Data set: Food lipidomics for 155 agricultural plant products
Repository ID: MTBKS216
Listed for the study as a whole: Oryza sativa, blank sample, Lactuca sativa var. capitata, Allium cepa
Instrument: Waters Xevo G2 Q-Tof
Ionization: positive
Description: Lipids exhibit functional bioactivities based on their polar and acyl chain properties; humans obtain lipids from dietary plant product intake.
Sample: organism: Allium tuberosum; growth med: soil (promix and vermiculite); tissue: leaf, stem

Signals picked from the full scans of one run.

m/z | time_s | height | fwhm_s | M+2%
1026.770 | 349 | 1.5e3 | 4 | -
1057.733 | 349 | 9.5e2 | 4 | -
960.634 | 349 | 8.5e2 | 6 | -
118.087 | 349 | 3.2e2 | 18 | -
959.613 | 350 | 1.1e3 | 10 | -
170.130 | 350 | 8.0e2 | 34 | -
801.639 | 350 | 3.4e2 | 11 | -
782.721 | 350 | 3.3e2 | 8 | -
171.152 | 350 | 3.1e2 | 5 | -
378.324 | 350 | 1.0e3 | 8 | -
761.589 | 350 | 5.5e2 | 28 | -
895.516 | 350 | 4.4e2 | 10 | -
908.542 | 350 | 2.8e2 | 8 | -
686.658 | 351 | 1.6e3 | 5 | -
896.655 | 351 | 1.2e3 | 6 | -
569.419 | 351 | 4.2e2 | 7 | -
271.242 | 353 | 1.1e3 | 12 | -
868.691 | 353 | 1.0e3 | 15 | -
800.676 | 353 | 3.6e2 | 13 | -
167.030 | 353 | 3.1e2 | 10 | -
861.056 | 354 | 7.2e2 | 8 | -
171.147 | 354 | 4.5e2 | 18 | -
207.157 | 354 | 2.6e2 | 10 | -
780.561 | 356 | 6.5e2 | 19 | -
188.952 | 356 | 5.1e2 | 16 | -
757.551 | 358 | 5.2e2 | 13 | -
882.603 | 358 | 5.0e2 | 18 | -
885.554 | 358 | 3.1e2 | 16 | -
824.662 | 360 | 1.5e3 | 9 | -
845.628 | 360 | 9.7e2 | 12 | -
814.665 | 360 | 9.4e2 | 12 | -
868.659 | 360 | 9.1e2 | 18 | -
714.510 | 360 | 9.0e2 | 39 | -
392.287 | 360 | 2.7e2 | 21 | -
893.516 | 362 | 1.5e3 | 12 | -
1028.767 | 362 | 1.2e3 | 11 | -
767.629 | 362 | 9.8e2 | 13 | -
787.607 | 362 | 9.7e2 | 11 | -
691.511 | 362 | 7.2e2 | 22 | -
463.434 | 362 | 3.5e2 | 13 | -
871.322 | 364 | 1.5e3 | 10 | -
870.575 | 364 | 1.2e3 | 15 | -
823.629 | 364 | 8.7e2 | 11 | -
781.554 | 364 | 4.4e2 | 26 | -
551.410 | 364 | 4.2e2 | 14 | -
712.500 | 364 | 3.5e2 | 21 | -
689.494 | 364 | 3.2e2 | 20 | -
872.734 | 366 | 1.5e3 | 15 | -
1055.791 | 366 | 1.5e3 | 9 | -
631.603 | 366 | 1.5e3 | 13 | -
845.685 | 366 | 8.9e2 | 12 | -
715.513 | 368 | 5.2e2 | 30 | -
825.697 | 368 | 3.8e2 | 15 | -
764.628 | 370 | 1.6e3 | 8 | -
823.670 | 370 | 1.4e3 | 18 | -
798.667 | 370 | 1.4e3 | 13 | -
165.128 | 370 | 1.1e3 | 12 | -
465.464 | 370 | 6.6e2 | 14 | -
907.511 | 370 | 5.1e2 | 21 | -
856.674 | 372 | 9.3e2 | 9 | -
780.031 | 372 | 3.7e2 | 9 | -
688.507 | 372 | 3.0e2 | 25 | -
750.635 | 374 | 1.4e3 | 13 | -
901.536 | 374 | 1.1e3 | 14 | -
688.483 | 374 | 1.0e3 | 12 | -
784.548 | 374 | 6.2e2 | 10 | -
733.661 | 374 | 5.8e2 | 9 | -
716.522 | 374 | 5.7e2 | 21 | -
800.715 | 374 | 5.4e2 | 13 | -
781.527 | 374 | 4.8e2 | 5 | -
909.507 | 374 | 3.0e2 | 15 | -
757.563 | 374 | 2.9e2 | 11 | -
929.597 | 376 | 4.7e2 | 9 | -
555.447 | 378 | 1.1e3 | 9 | -
465.470 | 378 | 9.1e2 | 14 | -
604.550 | 378 | 5.2e2 | 4 | -
892.528 | 378 | 5.1e2 | 25 | -
575.499 | 378 | 1.5e3 | 7 | -
782.564 | 378 | 1.4e3 | 15 | -
759.565 | 378 | 1.3e3 | 17 | -
786.599 | 378 | 7.8e2 | 26 | -
781.025 | 378 | 6.2e2 | 7 | -
745.587 | 378 | 5.3e2 | 8 | -
149.129 | 380 | 5.8e2 | 15 | -
712.493 | 380 | 4.1e2 | 16 | -
697.489 | 380 | 2.6e2 | 11 | -
653.563 | 381 | 1.2e3 | 7 | -
203.181 | 381 | 8.3e2 | 6 | -
327.302 | 381 | 7.4e2 | 9 | -
163.149 | 381 | 7.4e2 | 9 | -
191.182 | 381 | 6.8e2 | 7 | -
1460.973 | 381 | 6.3e2 | 9 | -
409.383 | 381 | 5.8e2 | 8 | -
908.726 | 381 | 4.3e2 | 9 | -
651.622 | 383 | 1.6e3 | 11 | -
658.582 | 383 | 1.1e3 | 8 | -
780.552 | 383 | 9.4e2 | 11 | -
149.023 | 383 | 7.8e2 | 22 | -
886.736 | 383 | 7.2e2 | 7 | -
747.583 | 383 | 7.0e2 | 12 | -
611.569 | 383 | 5.5e2 | 10 | -
551.424 | 383 | 3.2e2 | 15 | -
748.634 | 383 | 3.1e2 | 8 | -
1460.917 | 383 | 2.5e2 | 10 | -
271.248 | 385 | 7.4e2 | 9 | -
816.744 | 385 | 6.5e2 | 10 | -
765.689 | 385 | 5.1e2 | 9 | -
872.738 | 385 | 3.6e2 | 13 | -
858.697 | 385 | 3.0e2 | 9 | -
792.543 | 385 | 2.7e2 | 11 | -
1443.929 | 385 | 2.6e2 | 15 | -
750.596 | 387 | 7.8e2 | 10 | -
631.539 | 387 | 4.8e2 | 7 | -
859.700 | 387 | 3.4e2 | 7 | -
129.102 | 388 | 4.2e2 | 11 | -
780.630 | 389 | 1.6e3 | 9 | -
749.627 | 389 | 8.4e2 | 24 | -
688.633 | 389 | 5.8e2 | 7 | -
908.518 | 389 | 5.3e2 | 4 | -
781.564 | 389 | 5.1e2 | 6 | -
706.641 | 389 | 4.1e2 | 10 | -
482.492 | 389 | 3.7e2 | 15 | -
714.488 | 390 | 6.9e2 | 5 | -
896.689 | 390 | 4.7e2 | 8 | -
456.517 | 390 | 8.3e2 | 6 | -
629.558 | 390 | 8.2e2 | 8 | -
817.684 | 390 | 5.4e2 | 3 | -
686.651 | 390 | 4.8e2 | 7 | -
845.627 | 390 | 3.6e2 | 15 | -
651.635 | 391 | 1.3e3 | 8 | -
759.572 | 391 | 9.5e2 | 16 | -
765.617 | 391 | 8.4e2 | 2 | -
756.542 | 391 | 6.5e2 | 13 | -
787.606 | 391 | 5.0e2 | 9 | -
883.647 | 391 | 4.8e2 | 3 | -
197.079 | 391 | 4.5e2 | 5 | -
118.088 | 391 | 3.6e2 | 7 | -
784.656 | 392 | 1.4e3 | 13 | 17
904.548 | 392 | 1.2e3 | 4 | -
739.490 | 392 | 9.9e2 | 4 | -
413.798 | 392 | 9.7e2 | 19 | -
892.533 | 392 | 6.8e2 | 6 | -
895.540 | 392 | 6.4e2 | 27 | -
874.526 | 392 | 4.1e2 | 9 | -
1010.844 | 392 | 2.8e2 | 12 | -
170.129 | 393 | 1.0e3 | 57 | -
907.530 | 393 | 7.1e2 | 8 | -
786.677 | 393 | 3.5e2 | 8 | -
615.531 | 393 | 3.3e2 | 6 | -
190.957 | 394 | 1.0e3 | 26 | -
813.672 | 394 | 5.3e2 | 5 | -
785.645 | 394 | 4.1e2 | 7 | -
886.550 | 394 | 2.7e2 | 7 | -
568.417 | 394 | 2.6e2 | 8 | -
823.654 | 395 | 9.7e2 | 9 | -
149.026 | 395 | 9.6e2 | 10 | -
754.737 | 395 | 8.8e2 | 5 | -
1032.805 | 395 | 8.8e2 | 4 | -
703.668 | 395 | 7.6e2 | 7 | -
715.503 | 395 | 5.5e2 | 9 | -
600.574 | 395 | 5.1e2 | 6 | -
786.622 | 395 | 4.6e2 | 6 | -
318.295 | 395 | 4.0e2 | 10 | -
535.431 | 395 | 3.6e2 | 6 | -
414.306 | 395 | 2.9e2 | 8 | -
756.562 | 396 | 8.1e2 | 10 | -
147.932 | 396 | 7.9e2 | 26 | -
718.674 | 396 | 7.8e2 | 6 | -
798.666 | 396 | 7.7e2 | 10 | -
688.487 | 396 | 7.0e2 | 19 | -
892.515 | 396 | 6.5e2 | 4 | -
858.623 | 396 | 4.9e2 | 8 | -
786.581 | 396 | 3.8e2 | 9 | -
865.683 | 397 | 1.6e3 | 7 | -
894.535 | 397 | 1.5e3 | 17 | -
798.653 | 397 | 1.4e3 | 6 | -
705.662 | 397 | 5.2e2 | 5 | -
766.636 | 397 | 4.2e2 | 10 | -
842.663 | 397 | 3.7e2 | 10 | -
767.644 | 397 | 3.6e2 | 9 | -
825.671 | 397 | 3.2e2 | 8 | -
961.687 | 398 | 7.9e2 | 3 | -
1058.805 | 398 | 4.9e2 | 5 | -
1465.977 | 398 | 3.4e2 | 5 | -
885.546 | 398 | 3.1e2 | 8 | -
1468.937 | 398 | 2.7e2 | 8 | -
573.537 | 398 | 2.7e2 | 5 | -
429.320 | 399 | 9.7e2 | 5 | -
784.590 | 399 | 6.4e2 | 4 | -
845.604 | 399 | 6.1e2 | 8 | -
691.502 | 399 | 5.4e2 | 24 | -
910.748 | 399 | 4.9e2 | 11 | -
911.756 | 400 | 5.2e2 | 7 | -
947.779 | 400 | 4.7e2 | 6 | -
854.705 | 400 | 2.9e2 | 1 | -
710.480 | 400 | 2.6e2 | 3 | -
881.642 | 400 | 7.7e2 | 3 | -
407.363 | 400 | 4.0e2 | 4 | -
873.715 | 400 | 3.7e2 | 5 | -
983.831 | 400 | 3.5e2 | 4 | -
847.696 | 400 | 2.6e2 | 7 | -
880.623 | 400 | 9.8e2 | 9 | -
271.244 | 400 | 6.5e2 | 6 | -
910.738 | 400 | 5.6e2 | 5 | -
575.492 | 400 | 4.8e2 | 3 | -
207.160 | 400 | 3.0e2 | 3 | -
826.668 | 400 | 2.9e2 | 8 | -
888.749 | 401 | 4.7e2 | 3 | -
866.681 | 401 | 4.5e2 | 2 | -
658.618 | 401 | 4.0e2 | 8 | -
783.650 | 401 | 3.9e2 | 2 | -
698.635 | 401 | 3.7e2 | 8 | -
1467.946 | 401 | 2.7e2 | 6 | -
886.744 | 401 | 1.0e3 | 5 | -
466.476 | 401 | 5.6e2 | 1 | -
572.532 | 401 | 4.6e2 | 3 | -
912.749 | 401 | 2.8e2 | 7 | -
646.607 | 401 | 9.6e2 | 2 | -
872.729 | 401 | 3.7e2 | 10 | -
760.596 | 401 | 3.3e2 | 3 | -
889.774 | 401 | 3.3e2 | 2 | -
1446.904 | 401 | 3.2e2 | 2 | -
909.671 | 402 | 7.7e2 | 2 | -
892.531 | 402 | 6.5e2 | 14 | -
392.281 | 402 | 6.1e2 | 3 | -
129.102 | 402 | 4.4e2 | 10 | -
691.518 | 402 | 2.7e2 | 4 | -
171.139 | 402 | 2.6e2 | 2 | -
947.757 | 402 | 5.1e2 | 3 | -
948.776 | 402 | 5.1e2 | 4 | -
171.151 | 402 | 4.6e2 | 24 | -
887.725 | 402 | 4.3e2 | 2 | -
910.755 | 402 | 4.2e2 | 2 | -
1445.942 | 402 | 3.2e2 | 3 | -
749.615 | 402 | 8.4e2 | 1 | -
908.671 | 402 | 7.5e2 | 3 | -
756.550 | 402 | 7.3e2 | 5 | -
392.290 | 402 | 5.2e2 | 21 | -
600.585 | 402 | 4.7e2 | 2 | -
908.534 | 402 | 4.7e2 | 17 | -
149.022 | 402 | 8.0e2 | 6 | -
710.642 | 402 | 6.4e2 | 2 | -
188.956 | 402 | 5.7e2 | 2 | -
757.562 | 402 | 2.9e2 | 10 | -
1447.972 | 402 | 2.7e2 | 2 | -
724.631 | 402 | 2.7e2 | 3 | -
147.933 | 403 | 8.1e2 | 5 | -
780.554 | 403 | 5.2e2 | 12 | -
466.469 | 403 | 3.7e2 | 9 | -
569.421 | 403 | 2.8e2 | 9 | -
720.647 | 403 | 1.2e3 | 6 | -
759.567 | 403 | 1.0e3 | 9 | -
149.932 | 403 | 8.4e2 | 37 | -
750.611 | 403 | 8.1e2 | 2 | -
536.436 | 403 | 8.0e2 | 1 | -
190.959 | 403 | 6.4e2 | 25 | -
554.435 | 403 | 5.3e2 | 4 | -
593.477 | 403 | 4.6e2 | 6 | -
1446.938 | 403 | 4.3e2 | 11 | -
111.116 | 403 | 3.1e2 | 8 | -
568.429 | 404 | 4.3e2 | 4 | -
714.509 | 404 | 6.7e2 | 3 | -
894.536 | 406 | 1.1e3 | 10 | -
479.519 | 406 | 5.3e2 | 11 | -
907.504 | 406 | 5.2e2 | 12 | -
600.555 | 406 | 4.3e2 | 14 | -
786.599 | 406 | 3.9e2 | 5 | -
568.415 | 406 | 3.0e2 | 13 | -
205.196 | 408 | 1.6e3 | 8 | -
750.625 | 408 | 1.5e3 | 7 | -
756.535 | 408 | 8.2e2 | 9 | -
188.962 | 408 | 6.1e2 | 13 | -
792.556 | 408 | 4.4e2 | 10 | -
543.495 | 408 | 3.5e2 | 12 | -
177.164 | 409 | 1.2e3 | 10 | -
477.442 | 409 | 1.2e3 | 7 | -
720.680 | 409 | 1.2e3 | 11 | -
175.149 | 409 | 7.2e2 | 8 | -
600.565 | 409 | 6.2e2 | 11 | -
908.516 | 409 | 4.9e2 | 12 | -
892.503 | 409 | 4.7e2 | 9 | -
690.478 | 409 | 4.2e2 | 11 | -
715.496 | 409 | 3.6e2 | 8 | -
151.149 | 409 | 2.9e2 | 7 | -
1447.961 | 411 | 1.5e3 | 15 | -
951.284 | 411 | 9.7e2 | 6 | -
766.660 | 411 | 4.6e2 | 11 | -
207.159 | 411 | 3.5e2 | 11 | -
1034.822 | 413 | 1.2e3 | 6 | -
712.484 | 413 | 4.6e2 | 17 | -
898.722 | 413 | 3.5e2 | 12 | -
814.607 | 413 | 2.9e2 | 5 | -
886.608 | 414 | 1.1e3 | 6 | -
695.618 | 414 | 8.2e2 | 5 | -
1463.951 | 414 | 5.0e2 | 9 | -
573.484 | 414 | 4.8e2 | 13 | -
747.636 | 414 | 3.2e2 | 6 | -
975.812 | 414 | 2.8e2 | 7 | -
758.574 | 415 | 1.4e3 | 11 | -
271.241 | 415 | 1.1e3 | 10 | -
874.749 | 415 | 4.8e2 | 10 | -
241.207 | 415 | 4.7e2 | 3 | -
787.589 | 415 | 2.9e2 | 6 | -
857.499 | 415 | 2.5e2 | 4 | -
893.536 | 416 | 1.6e3 | 24 | -
747.597 | 416 | 7.6e2 | 9 | -
1011.849 | 416 | 6.7e2 | 7 | -
1462.960 | 416 | 8.9e2 | 7 | -
760.563 | 416 | 4.4e2 | 7 | -
688.464 | 416 | 4.0e2 | 6 | -
845.710 | 416 | 4.0e2 | 10 | -
147.930 | 417 | 9.2e2 | 11 | -
807.553 | 417 | 9.1e2 | 7 | -
783.574 | 417 | 6.5e2 | 4 | -
876.717 | 417 | 6.1e2 | 7 | -
1470.938 | 417 | 4.1e2 | 7 | -
812.678 | 417 | 3.5e2 | 11 | -
874.765 | 417 | 2.7e2 | 7 | -
690.508 | 417 | 1.1e3 | 18 | -
894.548 | 417 | 8.1e2 | 5 | -
780.549 | 417 | 6.2e2 | 17 | -
715.497 | 417 | 3.6e2 | 4 | -
757.551 | 417 | 3.0e2 | 10 | -
648.599 | 417 | 2.6e2 | 3 | -
755.685 | 418 | 1.2e3 | 8 | -
638.629 | 418 | 4.7e2 | 4 | -
804.524 | 418 | 3.8e2 | 6 | -
392.282 | 418 | 3.6e2 | 4 | -
129.103 | 418 | 3.0e2 | 19 | -
846.295 | 419 | 7.6e2 | 5 | -
170.127 | 419 | 7.5e2 | 7 | -
806.527 | 419 | 4.4e2 | 4 | -
679.626 | 419 | 4.2e2 | 9 | -
756.678 | 420 | 1.0e3 | 5 | -
163.151 | 420 | 6.7e2 | 4 | -
231.209 | 420 | 6.6e2 | 7 | -
803.535 | 420 | 6.2e2 | 6 | -
805.507 | 420 | 5.0e2 | 5 | -
784.560 | 420 | 4.8e2 | 9 | -
749.693 | 421 | 7.4e2 | 6 | -
190.960 | 421 | 5.1e2 | 7 | -
177.164 | 421 | 4.7e2 | 11 | -
189.160 | 421 | 4.6e2 | 8 | -
845.608 | 421 | 3.8e2 | 6 | -
710.472 | 421 | 3.3e2 | 8 | -
858.506 | 421 | 1.2e3 | 6 | -
1471.950 | 421 | 6.5e2 | 6 | -
203.177 | 421 | 5.9e2 | 6 | -
732.683 | 421 | 4.0e2 | 7 | -
593.583 | 421 | 3.4e2 | 9 | -
1473.968 | 421 | 3.3e2 | 13 | -
846.709 | 421 | 3.3e2 | 5 | -
161.130 | 421 | 2.8e2 | 7 | -
712.659 | 422 | 1.4e3 | 6 | -
191.179 | 422 | 1.2e3 | 3 | -
731.690 | 422 | 5.6e2 | 8 | -
786.594 | 422 | 4.6e2 | 6 | -
111.116 | 422 | 3.6e2 | 3 | -
599.504 | 422 | 3.0e2 | 13 | -
894.549 | 423 | 8.9e2 | 15 | -
941.639 | 423 | 8.0e2 | 6 | -
1462.987 | 423 | 6.9e2 | 7 | -
217.196 | 423 | 6.0e2 | 5 | -
279.163 | 423 | 4.9e2 | 11 | -
844.595 | 423 | 4.5e2 | 11 | -
135.116 | 423 | 3.3e2 | 9 | -
874.588 | 423 | 2.7e2 | 7 | -
864.688 | 423 | 1.5e3 | 4 | -
1010.834 | 423 | 1.3e3 | 5 | 20
1470.019 | 423 | 1.2e3 | 12 | -
1449.954 | 423 | 1.1e3 | 6 | -
537.434 | 423 | 6.8e2 | 7 | -
864.734 | 423 | 6.7e2 | 8 | -
1470.976 | 423 | 5.1e2 | 8 | -
688.510 | 423 | 3.3e2 | 9 | -
451.482 | 424 | 1.2e3 | 8 | -
815.650 | 424 | 1.0e3 | 7 | -
733.694 | 424 | 7.3e2 | 4 | -
1011.858 | 424 | 6.9e2 | 18 | -
688.481 | 424 | 6.7e2 | 7 | -
1011.807 | 424 | 6.7e2 | 8 | -
898.719 | 424 | 5.2e2 | 8 | -
600.567 | 424 | 2.9e2 | 10 | -
904.529 | 425 | 1.2e3 | 5 | -
714.504 | 425 | 9.1e2 | 28 | -
815.683 | 425 | 7.9e2 | 5 | -
942.630 | 425 | 5.5e2 | 4 | -
817.600 | 425 | 4.6e2 | 5 | -
673.486 | 425 | 4.3e2 | 10 | -
245.229 | 425 | 3.1e2 | 6 | -
1441.022 | 425 | 2.5e2 | 10 | -
599.515 | 426 | 3.6e2 | 7 | -
827.654 | 426 | 3.3e2 | 7 | -
1471.965 | 426 | 1.4e3 | 8 | -
397.369 | 426 | 1.1e3 | 5 | -
759.582 | 426 | 6.1e2 | 8 | -
827.670 | 426 | 4.8e2 | 8 | -
691.500 | 426 | 4.8e2 | 7 | -
980.800 | 426 | 4.8e2 | 9 | -
575.501 | 426 | 4.5e2 | 12 | -
